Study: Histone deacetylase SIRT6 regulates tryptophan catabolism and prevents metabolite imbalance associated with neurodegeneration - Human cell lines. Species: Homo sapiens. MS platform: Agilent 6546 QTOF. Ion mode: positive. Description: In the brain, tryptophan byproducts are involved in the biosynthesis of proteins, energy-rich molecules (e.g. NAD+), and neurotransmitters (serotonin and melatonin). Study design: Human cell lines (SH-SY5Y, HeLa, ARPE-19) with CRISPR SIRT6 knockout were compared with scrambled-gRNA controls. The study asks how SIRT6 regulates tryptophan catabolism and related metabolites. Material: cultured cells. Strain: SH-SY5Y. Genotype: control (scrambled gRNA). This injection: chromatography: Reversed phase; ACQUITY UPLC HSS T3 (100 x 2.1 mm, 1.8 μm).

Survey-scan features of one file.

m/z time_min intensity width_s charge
981.116 2.29 2.5e4 9 -
689.075 2.29 2.2e4 8 -
288.202 2.29 2.2e4 10 -
327.079 2.29 1.9e4 6 -
115.075 2.29 1.8e4 8 -
129.052 2.29 1.7e4 8 -
69.070 2.29 1.7e4 5 -
458.233 2.29 1.6e4 6 -
544.080 2.29 1.6e4 6 -
746.097 2.29 1.3e4 5 -
226.044 2.31 1.1e5 8 -
172.040 2.31 8.8e4 14 -
145.037 2.31 7.6e4 8 -
247.128 2.31 7.5e4 10 1
881.030 2.31 6.4e4 6 1
686.097 2.31 5.5e4 14 -
171.062 2.31 4.3e4 13 -
485.270 2.31 4.3e4 5 -
233.113 2.31 4.2e4 6 -
703.099 2.31 3.9e4 9 -
903.012 2.31 3.5e4 6 -
351.040 2.31 3.3e4 10 -
174.013 2.31 3.1e4 5 -
310.175 2.31 2.5e4 5 -
368.028 2.31 2.3e4 10 -
308.075 2.31 2.2e4 8 -
194.022 2.31 2.0e4 13 -
725.081 2.31 1.9e4 5 -
284.003 2.31 1.9e4 8 -
768.078 2.31 1.7e4 6 -
593.552 2.31 1.5e4 8 -
537.560 2.31 1.3e4 5 -
673.094 2.31 1.3e4 5 -
220.036 2.33 1.1e5 10 1
229.154 2.33 8.5e4 6 -
652.051 2.33 7.6e4 18 -
701.085 2.33 5.8e4 8 1
431.994 2.33 4.5e4 9 -
924.995 2.33 2.7e4 6 -
461.223 2.33 2.7e4 5 -
